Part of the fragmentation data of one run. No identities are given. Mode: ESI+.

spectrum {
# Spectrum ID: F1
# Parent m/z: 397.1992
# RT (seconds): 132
119.0298 ... 45
119.0869 ... 340
135.0845 ... 41
197.1323 ... 49
263.1268 ... 153
270.2262 ... 48
270.2346 ... 62
288.2406 ... 162
336.9378 ... 43
352.3167 ... 59
352.3286 ... 104
365.1593 ... 45
380.2933 ... 238
397.2028 ... 999
}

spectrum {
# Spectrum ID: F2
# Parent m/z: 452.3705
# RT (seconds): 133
159.1159 ... 38
247.2430 ... 64
305.2496 ... 89
339.3053 ... 29
353.3210 ... 144
357.3040 ... 42
363.3198 ... 26
371.3257 ... 85
371.3441 ... 34
381.3145 ... 207
399.3256 ... 488
417.3391 ... 999
433.9718 ... 28
435.3466 ... 411
}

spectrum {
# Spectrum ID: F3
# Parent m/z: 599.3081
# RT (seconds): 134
69.0462 ... 107
119.0863 ... 89
133.0735 ... 19
243.1124 ... 39
263.1296 ... 47
397.1805 ... 17
397.2036 ... 25
397.2115 ... 37
411.1805 ... 50
411.1976 ... 17
531.2709 ... 599
581.4918 ... 30
582.2442 ... 60
599.3142 ... 999
}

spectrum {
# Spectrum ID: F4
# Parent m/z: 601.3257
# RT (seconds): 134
59.0609 ... 10
71.0628 ... 123
177.1140 ... 5
211.0861 ... 5
301.1432 ... 16
415.2574 ... 15
416.2676 ... 27
531.2749 ... 17
533.2808 ... 22
583.5033 ... 18
601.3274 ... 999
}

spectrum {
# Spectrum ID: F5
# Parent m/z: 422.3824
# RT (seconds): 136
143.1506 ... 251
144.1153 ... 210
149.0221 ... 666
280.2175 ... 176
321.2104 ... 244
327.0372 ... 190
339.1696 ... 257
362.1606 ... 319
362.2250 ... 499
381.2180 ... 287
405.2497 ... 999
405.3059 ... 211
405.3499 ... 493
405.3666 ... 211
}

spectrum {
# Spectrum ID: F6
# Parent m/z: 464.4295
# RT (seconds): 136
59.0629 ... 202
74.0996 ... 376
88.1130 ... 836
149.0243 ... 255
171.1380 ... 232
282.0508 ... 275
298.0785 ... 282
302.1467 ... 648
363.1958 ... 468
372.0816 ... 210
404.2271 ... 329
429.2115 ... 226
431.0864 ... 283
447.2649 ... 999
}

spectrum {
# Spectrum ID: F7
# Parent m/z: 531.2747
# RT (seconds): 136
119.0849 ... 248
122.0677 ... 8
129.0581 ... 8
133.0634 ... 61
235.1500 ... 15
243.1022 ... 14
253.1563 ... 7
263.1253 ... 39
307.1178 ... 43
397.2049 ... 52
411.1534 ... 10
411.1807 ... 67
529.5891 ... 20
531.2706 ... 999
}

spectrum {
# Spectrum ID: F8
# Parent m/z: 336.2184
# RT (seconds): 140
137.0943 ... 49
149.0240 ... 68
150.0273 ... 68
151.1025 ... 128
169.0852 ... 198
190.9174 ... 172
206.0751 ... 80
252.1320 ... 44
253.1180 ... 66
253.1606 ... 132
287.1495 ... 47
295.1969 ... 999
319.1743 ... 124
319.2781 ... 173
}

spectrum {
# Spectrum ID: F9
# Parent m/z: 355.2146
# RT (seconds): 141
59.0617 ... 59
95.0860 ... 37
149.0221 ... 79
166.0815 ... 40
205.0817 ... 37
245.2248 ... 61
263.2360 ... 133
279.1540 ... 68
295.1934 ... 999
296.1885 ... 28
296.2055 ... 39
337.2688 ... 105
338.3158 ... 42
355.2172 ... 588
}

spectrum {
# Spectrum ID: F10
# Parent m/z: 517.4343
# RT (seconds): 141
59.0664 ... 131
237.1703 ... 91
239.1317 ... 76
323.2279 ... 80
377.2729 ... 57
397.1902 ... 266
397.2543 ... 89
411.1840 ... 90
457.1644 ... 95
457.1815 ... 253
473.2142 ... 161
482.3925 ... 130
500.3773 ... 99
517.4393 ... 999
}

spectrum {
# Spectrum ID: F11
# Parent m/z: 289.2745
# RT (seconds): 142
59.0656 ... 88
95.0866 ... 111
102.1291 ... 460
107.0719 ... 471
138.1351 ... 535
187.9861 ... 625
189.1596 ... 470
230.2305 ... 173
254.2193 ... 999
272.1387 ... 564
272.2325 ... 564
}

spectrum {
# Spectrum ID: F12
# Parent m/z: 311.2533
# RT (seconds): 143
167.0509 ... 35
199.0648 ... 23
210.1254 ... 22
221.1148 ... 85
252.1356 ... 22
264.2666 ... 42
269.1492 ... 32
276.1989 ... 28
277.1823 ... 40
281.2906 ... 119
294.1658 ... 35
294.2025 ... 61
294.2148 ... 45
311.2557 ... 999
}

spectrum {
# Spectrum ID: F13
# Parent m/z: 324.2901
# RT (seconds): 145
149.0229 ... 984
181.0949 ... 31
198.1185 ... 51
205.0850 ... 422
223.1094 ... 164
241.1315 ... 58
241.1625 ... 39
279.0919 ... 92
279.1590 ... 999
282.1622 ... 28
307.1900 ... 34
307.2586 ... 85
307.2786 ... 41
324.2892 ... 680
}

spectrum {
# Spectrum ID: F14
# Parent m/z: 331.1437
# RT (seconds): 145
91.0553 ... 255
92.0560 ... 193
98.9840 ... 196
149.0241 ... 538
150.0241 ... 235
205.0833 ... 205
206.0861 ... 270
220.1233 ... 927
234.1398 ... 131
235.1487 ... 703
236.1112 ... 146
237.1746 ... 279
252.9974 ... 190
314.1443 ... 999
}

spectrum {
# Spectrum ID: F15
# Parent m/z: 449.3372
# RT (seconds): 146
59.0623 ... 376
88.1146 ... 19
171.1340 ... 9
171.1490 ... 31
283.1379 ... 15
329.2349 ... 46
389.0387 ... 23
389.0804 ... 18
389.2487 ... 27
389.2893 ... 18
390.1781 ... 18
431.2504 ... 24
432.2888 ... 14
449.3378 ... 999
}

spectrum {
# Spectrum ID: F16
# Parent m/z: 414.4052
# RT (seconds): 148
59.0632 ... 372
88.1133 ... 161
102.1284 ... 57
271.1494 ... 65
295.1936 ... 50
301.1376 ... 94
302.1430 ... 58
354.2219 ... 23
356.2123 ... 21
376.3174 ... 177
378.3268 ... 69
397.2922 ... 99
397.3236 ... 30
414.4033 ... 999
}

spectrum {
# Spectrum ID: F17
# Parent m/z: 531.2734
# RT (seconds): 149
119.0853 ... 208
123.0783 ... 47
133.0685 ... 49
235.1482 ... 61
263.1218 ... 35
307.1237 ... 47
321.1935 ... 25
397.1991 ... 56
411.1794 ... 64
471.1461 ... 63
471.2172 ... 29
471.2471 ... 51
487.2246 ... 54
531.2745 ... 999
}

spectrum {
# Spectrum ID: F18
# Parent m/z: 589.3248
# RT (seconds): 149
59.0631 ... 59
301.1417 ... 92
305.2442 ... 15
306.2447 ... 32
311.1513 ... 33
311.2509 ... 76
442.3244 ... 25
485.2459 ... 60
527.1815 ... 16
529.2520 ... 34
545.2217 ... 16
545.2642 ... 32
571.2655 ... 16
589.3260 ... 999
}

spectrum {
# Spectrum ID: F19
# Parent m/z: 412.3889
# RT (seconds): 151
59.0621 ... 237
88.1129 ... 10
100.1124 ... 10
149.0593 ... 10
311.2358 ... 9
327.2276 ... 28
354.2173 ... 11
371.1666 ... 18
371.2153 ... 15
376.3150 ... 104
377.2989 ... 10
377.3192 ... 12
395.2019 ... 10
412.3868 ... 999
}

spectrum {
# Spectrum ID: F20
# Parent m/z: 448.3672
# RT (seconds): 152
59.0623 ... 218
170.1263 ... 300
347.1786 ... 176
347.2197 ... 246
365.2048 ... 672
387.2354 ... 333
388.2387 ... 999
404.2540 ... 306
407.2306 ... 177
413.2400 ... 192
413.3109 ... 206
413.3452 ... 192
430.3697 ... 210
431.3112 ... 168
}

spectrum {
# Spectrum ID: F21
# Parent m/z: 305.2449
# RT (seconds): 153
59.0637 ... 49
98.9789 ... 17
105.0620 ... 26
114.0632 ... 27
119.0826 ... 28
121.1065 ... 37
123.0778 ... 38
139.0078 ... 20
222.1112 ... 89
222.9734 ... 38
259.2330 ... 89
305.2410 ... 999
}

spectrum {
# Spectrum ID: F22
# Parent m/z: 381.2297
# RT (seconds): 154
102.1282 ... 144
103.0867 ... 28
103.1318 ... 73
260.9646 ... 20
319.1916 ... 27
321.1729 ... 26
321.2105 ... 999
322.2180 ... 36
339.2184 ... 44
363.2982 ... 22
}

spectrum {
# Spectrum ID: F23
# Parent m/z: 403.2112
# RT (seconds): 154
59.0635 ... 37
125.1073 ... 27
321.2068 ... 228
321.2247 ... 74
343.1965 ... 22
362.2423 ... 23
386.3280 ... 16
403.2121 ... 999
}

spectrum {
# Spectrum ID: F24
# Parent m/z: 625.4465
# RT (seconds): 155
59.0633 ... 97
227.0724 ... 6
327.2403 ... 23
347.2836 ... 39
503.1446 ... 56
535.2256 ... 39
543.1651 ... 29
565.1276 ... 40
565.1898 ... 66
567.2184 ... 50
581.2916 ... 10
607.5111 ... 10
607.5355 ... 10
625.4498 ... 999
}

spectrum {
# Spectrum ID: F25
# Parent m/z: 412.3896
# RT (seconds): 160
59.0631 ... 308
88.1116 ... 8
95.0840 ... 12
100.1124 ... 8
116.1428 ... 9
361.2103 ... 15
412.3890 ... 999
}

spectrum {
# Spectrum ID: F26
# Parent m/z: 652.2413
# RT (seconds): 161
554.2462 ... 40
581.2388 ... 21
635.2934 ... 999
637.3128 ... 87
644.3162 ... 131
645.3126 ... 116
}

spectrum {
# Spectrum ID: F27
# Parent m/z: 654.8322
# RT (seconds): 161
337.0227 ... 51
393.0861 ... 51
469.1181 ... 33
525.1795 ... 158
526.1826 ... 35
581.2416 ... 553
582.2460 ... 162
637.3040 ... 999
638.3084 ... 552
654.8304 ... 26
}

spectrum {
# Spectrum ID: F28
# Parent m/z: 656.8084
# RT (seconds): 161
525.1776 ... 63
526.1804 ... 47
527.1833 ... 70
581.2407 ... 286
582.2443 ... 80
583.2437 ... 371
584.2522 ... 31
637.3049 ... 991
638.3049 ... 49
639.3117 ... 999
640.3135 ... 140
648.2975 ... 41
654.3354 ... 146
656.8047 ... 382
}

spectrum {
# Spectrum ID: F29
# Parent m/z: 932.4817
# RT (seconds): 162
581.2363 ... 112
637.3040 ... 999
654.3310 ... 587
932.4800 ... 170
}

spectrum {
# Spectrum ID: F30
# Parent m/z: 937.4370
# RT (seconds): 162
301.1404 ... 395
659.2853 ... 964
937.4363 ... 999
}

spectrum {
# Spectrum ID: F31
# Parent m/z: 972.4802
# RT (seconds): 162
581.2371 ... 141
637.3023 ... 999
638.3074 ... 82
654.3277 ... 340
655.3337 ... 22
972.4780 ... 321
}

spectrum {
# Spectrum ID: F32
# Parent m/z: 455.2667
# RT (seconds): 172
240.2295 ... 63
321.2101 ... 985
395.2477 ... 255
414.2710 ... 125
455.2653 ... 999
}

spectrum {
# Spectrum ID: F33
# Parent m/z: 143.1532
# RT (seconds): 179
59.0628 ... 96
60.0483 ... 23
83.0023 ... 5
84.0817 ... 71
101.1060 ... 115
102.0895 ... 27
143.1538 ... 999
}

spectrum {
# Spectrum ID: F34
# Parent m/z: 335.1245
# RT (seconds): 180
84.0809 ... 7
149.0201 ... 35
205.0875 ... 6
223.0994 ... 11
252.1721 ... 7
252.2028 ... 21
256.9586 ... 9
256.9772 ... 8
293.1535 ... 7
317.2184 ... 10
317.2913 ... 13
318.2108 ... 8
335.1249 ... 999
}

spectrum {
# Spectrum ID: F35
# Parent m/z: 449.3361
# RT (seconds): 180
59.0623 ... 378
88.1117 ... 13
386.3452 ... 10
414.3391 ... 23
414.3644 ... 10
449.3384 ... 999
}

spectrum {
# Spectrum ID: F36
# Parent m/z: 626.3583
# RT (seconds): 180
88.1104 ... 237
104.1071 ... 58
184.0703 ... 96
184.0810 ... 64
279.1640 ... 24
347.2382 ... 53
585.2137 ... 34
608.4285 ... 35
608.4634 ... 35
608.5382 ... 140
626.3497 ... 999
}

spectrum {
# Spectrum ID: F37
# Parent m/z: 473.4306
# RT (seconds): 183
59.0623 ... 16
88.0774 ... 19
88.1129 ... 779
473.4279 ... 999
}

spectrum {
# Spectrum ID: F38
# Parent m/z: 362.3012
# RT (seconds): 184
172.9425 ... 48
214.9484 ... 48
242.9543 ... 51
253.2189 ... 77
295.2335 ... 84
309.2385 ... 250
327.1551 ... 44
327.2495 ... 117
327.2876 ... 140
345.1751 ... 90
345.2606 ... 246
345.2797 ... 75
345.2995 ... 174
362.3043 ... 999
}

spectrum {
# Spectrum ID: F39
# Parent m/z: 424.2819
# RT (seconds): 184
89.0558 ... 20
96.9889 ... 11
149.0188 ... 10
237.1456 ... 284
239.1470 ... 88
265.1360 ... 14
266.1514 ... 85
323.2259 ... 118
383.2398 ... 22
389.3260 ... 39
407.3093 ... 17
407.3421 ... 23
422.2557 ... 112
424.2817 ... 999
}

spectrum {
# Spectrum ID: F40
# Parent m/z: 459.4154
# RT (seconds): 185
69.0467 ... 45
74.0970 ... 420
153.0201 ... 47
181.0915 ... 42
181.1602 ... 34
301.1393 ... 999
325.2101 ... 34
403.1994 ... 51
418.2085 ... 39
424.3216 ... 112
442.3141 ... 53
442.3381 ... 181
442.3530 ... 26
459.4099 ... 890
}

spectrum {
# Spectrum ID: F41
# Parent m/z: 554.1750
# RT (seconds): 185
207.0285 ... 62
223.0624 ... 205
266.9975 ... 127
281.0492 ... 195
297.0770 ... 47
355.0695 ... 609
371.0989 ... 999
429.0852 ... 31
503.1286 ... 22
519.1317 ... 46
537.1516 ... 94
554.1730 ... 270
}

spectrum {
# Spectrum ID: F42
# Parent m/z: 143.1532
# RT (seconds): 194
59.0634 ... 110
60.0484 ... 21
84.0823 ... 67
101.0680 ... 6
101.1084 ... 78
102.0940 ... 50
125.1025 ... 13
143.1537 ... 999
}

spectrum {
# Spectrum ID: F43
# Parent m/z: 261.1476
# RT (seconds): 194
71.9505 ... 119
98.9765 ... 999
99.9773 ... 234
124.1176 ... 209
140.0016 ... 333
141.0070 ... 334
158.9964 ... 443
159.0350 ... 59
160.0360 ... 296
178.0586 ... 62
180.1335 ... 252
201.0269 ... 133
226.1580 ... 70
244.1504 ... 293
}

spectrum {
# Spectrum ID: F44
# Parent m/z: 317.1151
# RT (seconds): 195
59.0649 ... 27
88.1139 ... 20
102.0904 ... 28
142.0860 ... 11
151.0455 ... 12
246.2168 ... 15
256.9609 ... 98
258.2658 ... 23
282.2560 ... 54
300.2564 ... 33
317.1167 ... 999
}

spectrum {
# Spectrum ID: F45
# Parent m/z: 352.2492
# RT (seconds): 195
59.0644 ... 88
74.0986 ... 999
84.0819 ... 47
99.0579 ... 38
127.0874 ... 72
131.0714 ... 29
143.1606 ... 46
179.1016 ... 51
267.1669 ... 21
311.1313 ... 45
317.1659 ... 91
335.2672 ... 23
335.2957 ... 421
335.3249 ... 35
}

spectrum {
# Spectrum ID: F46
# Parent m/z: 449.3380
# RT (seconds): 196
59.0629 ... 494
104.9918 ... 19
301.1399 ... 16
307.2432 ... 38
315.2261 ... 16
367.2711 ... 28
367.2888 ... 170
389.2510 ... 199
391.3811 ... 32
407.2166 ... 19
407.2551 ... 14
408.2455 ... 19
449.3351 ... 999
}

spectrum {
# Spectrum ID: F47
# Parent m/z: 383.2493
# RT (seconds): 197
81.0678 ... 36
291.2640 ... 35
301.1403 ... 627
323.2248 ... 999
324.2237 ... 81
365.3087 ... 66
}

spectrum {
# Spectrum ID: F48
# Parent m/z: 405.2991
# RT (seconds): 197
59.0625 ... 8
107.0811 ... 7
245.1922 ... 8
301.1466 ... 7
322.2182 ... 19
323.2254 ... 336
341.2304 ... 21
345.2135 ... 15
364.0842 ... 13
364.2451 ... 27
364.2704 ... 23
370.2267 ... 21
388.3176 ... 14
405.2962 ... 999
}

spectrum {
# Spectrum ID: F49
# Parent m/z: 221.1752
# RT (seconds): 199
98.9793 ... 445
105.0704 ... 459
111.0754 ... 157
123.0813 ... 497
143.0585 ... 357
179.0998 ... 599
179.1177 ... 999
193.1628 ... 415
221.1734 ... 888
}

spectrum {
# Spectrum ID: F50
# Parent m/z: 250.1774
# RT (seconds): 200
59.0672 ... 26
88.1110 ... 88
124.0870 ... 152
125.1024 ... 134
166.1339 ... 333
167.1456 ... 66
171.1432 ... 34
208.1073 ... 25
208.1364 ... 74
208.1868 ... 123
215.1249 ... 75
232.1887 ... 104
233.1424 ... 52
250.1807 ... 999
}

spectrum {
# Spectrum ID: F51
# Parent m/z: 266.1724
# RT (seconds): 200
71.0870 ... 41
123.0249 ... 41
125.1095 ... 41
149.0257 ... 272
150.0270 ... 310
164.9580 ... 63
182.1043 ... 133
182.1288 ... 100
183.1390 ... 200
224.1303 ... 129
231.1217 ... 75
249.1728 ... 29
249.1980 ... 78
266.1743 ... 999
}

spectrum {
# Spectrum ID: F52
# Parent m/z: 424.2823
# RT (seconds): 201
97.0058 ... 46
237.1451 ... 500
239.1476 ... 177
266.1522 ... 240
282.1523 ... 59
307.2486 ... 62
310.1456 ... 83
323.2203 ... 493
323.2386 ... 367
364.2475 ... 90
406.3813 ... 71
407.3250 ... 237
407.3434 ... 238
424.2863 ... 999
}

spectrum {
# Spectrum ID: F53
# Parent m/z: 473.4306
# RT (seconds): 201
59.0611 ... 109
83.0588 ... 28
88.0775 ... 19
88.1130 ... 715
102.1304 ... 31
103.0829 ... 36
103.1309 ... 20
338.1772 ... 25
413.1468 ... 27
413.2630 ... 113
413.2831 ... 18
414.2807 ... 27
415.2077 ... 18
473.4325 ... 999
}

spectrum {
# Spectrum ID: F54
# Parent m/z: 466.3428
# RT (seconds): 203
59.0628 ... 418
136.0421 ... 40
302.1516 ... 31
323.2208 ... 26
324.2260 ... 28
365.2169 ... 18
406.2177 ... 26
406.2341 ... 42
408.2926 ... 517
425.3482 ... 26
448.3853 ... 20
449.3268 ... 20
449.3833 ... 89
466.3462 ... 999
}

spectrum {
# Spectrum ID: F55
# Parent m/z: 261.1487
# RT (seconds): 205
59.0623 ... 23
98.9754 ... 999
99.9852 ... 228
139.9997 ... 417
140.9972 ... 217
141.0508 ... 36
158.9973 ... 354
159.0289 ... 77
159.9907 ... 115
160.0290 ... 385
201.0181 ... 43
201.0621 ... 129
}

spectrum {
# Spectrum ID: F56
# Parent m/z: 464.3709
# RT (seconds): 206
59.0618 ... 49
74.0979 ... 845
88.1163 ... 72
223.0699 ... 39
321.2228 ... 31
341.0192 ... 49
391.2866 ... 35
423.3231 ... 488
423.3430 ... 104
429.0925 ... 109
447.1073 ... 74
447.3109 ... 56
464.3674 ... 999
}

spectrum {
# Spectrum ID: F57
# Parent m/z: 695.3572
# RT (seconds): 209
59.0633 ... 31
415.2858 ... 8
417.3362 ... 10
579.5276 ... 34
580.5326 ... 242
599.1033 ... 7
637.3100 ... 10
678.5015 ... 8
695.3605 ... 999
}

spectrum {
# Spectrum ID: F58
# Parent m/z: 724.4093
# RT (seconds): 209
88.1124 ... 70
133.0747 ... 7
184.0676 ... 12
334.2278 ... 6
413.2576 ... 22
413.2720 ... 6
637.3492 ... 15
707.3478 ... 8
707.4848 ... 12
724.4199 ... 999
}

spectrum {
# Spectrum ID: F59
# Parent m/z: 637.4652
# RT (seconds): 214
89.0599 ... 17
133.0851 ... 27
177.1105 ... 20
221.1411 ... 10
337.0261 ... 8
341.3288 ... 6
393.0884 ... 8
413.2570 ... 7
449.1523 ... 14
502.8144 ... 17
525.1884 ... 18
581.2416 ... 93
628.9523 ... 125
637.4665 ... 999
}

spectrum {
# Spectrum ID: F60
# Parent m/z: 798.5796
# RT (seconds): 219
149.0223 ... 142
167.0336 ... 46
261.1485 ... 28
279.1588 ... 64
391.2818 ... 999
408.3111 ... 35
798.5855 ... 199
}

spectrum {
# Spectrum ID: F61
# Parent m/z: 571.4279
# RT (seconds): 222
89.0608 ... 26
133.0863 ... 43
177.1120 ... 27
221.1373 ... 17
293.2028 ... 14
301.1425 ... 26
341.3443 ... 13
397.2371 ... 11
413.2646 ... 262
428.2606 ... 20
436.7736 ... 18
554.4016 ... 17
562.9127 ... 233
571.4274 ... 999
}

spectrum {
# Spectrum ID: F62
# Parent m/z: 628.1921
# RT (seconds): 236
207.0312 ... 50
223.0626 ... 206
241.0719 ... 31
266.9975 ... 142
281.0498 ... 155
297.0819 ... 73
341.0172 ... 153
355.0690 ... 807
371.0997 ... 999
429.0877 ... 136
445.1195 ... 262
593.1592 ... 78
611.1677 ... 61
628.1911 ... 815
}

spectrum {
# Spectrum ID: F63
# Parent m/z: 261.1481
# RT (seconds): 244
59.0587 ... 58
98.9752 ... 999
99.9804 ... 112
139.9973 ... 355
140.9973 ... 134
141.0049 ... 258
149.0239 ... 137
158.9986 ... 419
160.0365 ... 213
183.1163 ... 101
201.0282 ... 159
244.1958 ... 176
}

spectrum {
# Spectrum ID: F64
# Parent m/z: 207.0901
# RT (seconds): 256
73.0671 ... 166
124.0423 ... 433
124.9423 ... 652
148.0399 ... 237
165.1031 ... 999
166.0908 ... 251
}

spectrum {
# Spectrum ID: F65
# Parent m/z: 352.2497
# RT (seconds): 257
74.0975 ... 999
149.0272 ... 65
270.2774 ... 303
279.0895 ... 30
310.1737 ... 31
320.2343 ... 63
334.1966 ... 81
352.2448 ... 559
}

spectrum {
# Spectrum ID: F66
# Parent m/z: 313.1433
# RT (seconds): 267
74.0614 ... 30
91.0548 ... 710
121.0281 ... 25
149.0220 ... 999
205.0843 ... 302
212.1401 ... 37
239.0810 ... 33
296.1928 ... 27
313.1420 ... 263
}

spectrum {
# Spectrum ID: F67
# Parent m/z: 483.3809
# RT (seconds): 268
89.0578 ... 26
133.0639 ... 16
169.9858 ... 18
177.0884 ... 10
270.2928 ... 23
284.1675 ... 16
324.2398 ... 17
401.3311 ... 19
423.1298 ... 10
425.3494 ... 96
442.3038 ... 247
465.3473 ... 40
474.8566 ... 51
483.3774 ... 999
}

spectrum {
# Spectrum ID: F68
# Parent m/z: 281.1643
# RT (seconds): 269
121.0282 ... 33
122.0315 ... 37
123.0332 ... 25
149.0228 ... 481
150.0261 ... 733
151.0278 ... 999
205.0859 ... 31
206.0885 ... 70
207.0921 ... 198
281.1634 ... 312
}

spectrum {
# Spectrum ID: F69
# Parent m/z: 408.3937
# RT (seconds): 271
57.0725 ... 20
71.0867 ... 38
113.1326 ... 32
149.0226 ... 999
167.0326 ... 143
261.1483 ... 37
279.1594 ... 109
391.2836 ... 779
408.3924 ... 45
}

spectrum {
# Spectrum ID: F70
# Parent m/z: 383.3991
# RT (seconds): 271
81.0725 ... 38
107.0464 ... 28
301.1428 ... 999
322.9884 ... 46
338.3456 ... 25
383.4023 ... 251
}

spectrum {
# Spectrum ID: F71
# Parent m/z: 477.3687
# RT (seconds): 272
59.0623 ... 378
86.0694 ... 32
134.0909 ... 18
358.1960 ... 29
376.2878 ... 181
376.3034 ... 37
391.3047 ... 200
394.2306 ... 46
436.3133 ... 463
460.2768 ... 83
477.3718 ... 999
}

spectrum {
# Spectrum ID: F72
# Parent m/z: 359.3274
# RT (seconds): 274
59.0629 ... 46
256.9619 ... 86
257.9669 ... 45
261.2270 ... 55
263.2348 ... 76
267.2739 ... 70
275.2324 ... 50
298.9436 ... 52
301.1401 ... 590
341.3048 ... 105
341.3218 ... 65
342.0940 ... 646
342.1764 ... 51
359.3294 ... 999
}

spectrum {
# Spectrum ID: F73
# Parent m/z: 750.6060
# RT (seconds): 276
184.0721 ... 357
185.0755 ... 71
186.0775 ... 29
360.3212 ... 45
413.2641 ... 999
496.3210 ... 26
609.5026 ... 38
732.5137 ... 21
}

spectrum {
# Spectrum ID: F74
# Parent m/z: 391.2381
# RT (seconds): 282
71.0868 ... 34
113.1329 ... 25
149.0228 ... 999
167.0334 ... 143
261.1501 ... 27
279.1594 ... 91
}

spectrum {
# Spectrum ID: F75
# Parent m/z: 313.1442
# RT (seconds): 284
91.0548 ... 799
128.0338 ... 27
149.0228 ... 999
170.1159 ... 34
205.0838 ... 412
212.1408 ... 32
239.0681 ... 105
253.2179 ... 23
255.1757 ... 27
296.1974 ... 78
313.1444 ... 627
}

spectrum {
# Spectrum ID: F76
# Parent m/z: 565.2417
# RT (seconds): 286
215.1387 ... 20
223.0511 ... 114
241.0606 ... 16
271.2069 ... 32
279.1106 ... 43
297.1236 ... 13
321.0292 ... 14
335.1745 ... 61
397.0576 ... 30
413.3371 ... 26
431.3358 ... 27
453.1195 ... 158
509.1832 ... 530
565.2429 ... 999
}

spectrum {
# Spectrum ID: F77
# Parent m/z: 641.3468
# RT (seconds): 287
455.1284 ... 31
456.1267 ... 24
511.1929 ... 72
512.1971 ... 107
567.2509 ... 27
568.2578 ... 149
623.3156 ... 73
624.3160 ... 999
641.3419 ... 241
}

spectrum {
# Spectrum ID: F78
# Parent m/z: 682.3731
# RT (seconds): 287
509.1821 ... 51
510.1888 ... 120
565.2408 ... 28
566.2504 ... 116
621.3093 ... 107
622.3130 ... 999
682.3701 ... 308
}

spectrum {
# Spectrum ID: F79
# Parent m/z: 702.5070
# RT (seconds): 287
184.0730 ... 206
207.0312 ... 63
223.0624 ... 201
266.9989 ... 166
281.0507 ... 247
297.0804 ... 132
341.0168 ... 403
355.0698 ... 859
371.1004 ... 909
429.0890 ... 668
445.1185 ... 661
644.3044 ... 81
667.1734 ... 226
702.5046 ... 999
}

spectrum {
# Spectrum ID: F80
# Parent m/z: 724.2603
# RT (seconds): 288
60.0846 ... 46
102.1286 ... 396
103.0837 ... 37
103.1316 ... 118
583.4694 ... 56
621.3068 ... 186
622.3132 ... 197
623.2968 ... 39
623.3201 ... 161
665.3983 ... 106
683.1780 ... 40
683.2280 ... 999
683.2810 ... 40
724.2677 ... 526
}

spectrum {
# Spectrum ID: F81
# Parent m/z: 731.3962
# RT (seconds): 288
111.0925 ... 448
184.0709 ... 276
185.0713 ... 63
731.3947 ... 999
}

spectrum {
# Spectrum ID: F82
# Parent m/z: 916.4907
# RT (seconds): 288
453.1121 ... 23
509.1940 ... 79
565.2304 ... 33
565.2517 ... 23
621.3062 ... 999
638.3321 ... 423
899.7802 ... 23
916.4935 ... 170
}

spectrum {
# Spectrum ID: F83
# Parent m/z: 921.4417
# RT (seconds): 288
301.1427 ... 144
643.2917 ... 999
921.4398 ... 775
}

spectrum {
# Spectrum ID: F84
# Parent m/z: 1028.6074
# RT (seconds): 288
391.2824 ... 22
509.1849 ... 29
565.2447 ... 44
621.3082 ... 999
638.3369 ... 357
1028.6091 ... 256
}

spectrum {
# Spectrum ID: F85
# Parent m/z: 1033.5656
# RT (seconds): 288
413.2634 ... 435
643.2882 ... 730
1033.5514 ... 999
}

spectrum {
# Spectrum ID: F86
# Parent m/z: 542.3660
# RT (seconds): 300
206.9964 ... 115
222.9867 ... 60
225.0047 ... 243
235.0260 ... 89
253.0380 ... 56
477.2848 ... 151
495.2899 ... 98
495.3154 ... 53
507.3372 ... 999
507.4478 ... 220
524.3469 ... 48
524.3741 ... 87
525.3463 ... 151
542.3705 ... 672
}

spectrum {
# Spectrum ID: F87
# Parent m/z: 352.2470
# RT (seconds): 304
59.0610 ... 21
74.0980 ... 994
86.0975 ... 30
271.2398 ... 22
279.0931 ... 38
335.2917 ... 118
352.2478 ... 999
}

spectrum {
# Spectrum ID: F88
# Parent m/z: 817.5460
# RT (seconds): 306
163.1110 ... 37
219.1729 ... 122
364.1862 ... 36
470.2263 ... 62
503.2927 ... 16
526.2896 ... 78
576.2719 ... 35
632.3329 ... 93
688.3963 ... 349
697.5239 ... 45
713.4929 ... 28
744.4583 ... 182
800.5226 ... 94
817.5435 ... 999
}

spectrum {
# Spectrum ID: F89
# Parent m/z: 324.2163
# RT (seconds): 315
88.1153 ... 36
127.0885 ... 29
139.0072 ... 45
149.0219 ... 799
181.0625 ... 68
205.0835 ... 314
223.1153 ... 38
241.1551 ... 29
279.0967 ... 42
279.1579 ... 673
282.1432 ... 53
282.2001 ... 64
307.1956 ... 22
324.2196 ... 999
}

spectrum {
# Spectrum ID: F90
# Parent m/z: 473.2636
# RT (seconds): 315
59.0630 ... 129
88.1156 ... 10
368.9268 ... 10
413.2690 ... 126
414.2610 ... 64
473.2607 ... 999
}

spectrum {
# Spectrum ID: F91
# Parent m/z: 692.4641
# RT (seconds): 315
129.0587 ... 12
184.0710 ... 21
223.2110 ... 13
301.1422 ... 165
302.1446 ... 146
308.1963 ... 82
385.2715 ... 238
413.2633 ... 436
414.2648 ... 547
551.4445 ... 76
577.5352 ... 35
581.2409 ... 12
692.4557 ... 999
}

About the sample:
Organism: Homo sapiens
Treatment: oleic acid 200 uM
Medium: delipidated serum DMEM
Material: cultured hepatoma cells
Strain: HuH-7 Lok
Method: positive mode QTOF lipidomics
Genotype: empty vector control
Time: 24 h
Data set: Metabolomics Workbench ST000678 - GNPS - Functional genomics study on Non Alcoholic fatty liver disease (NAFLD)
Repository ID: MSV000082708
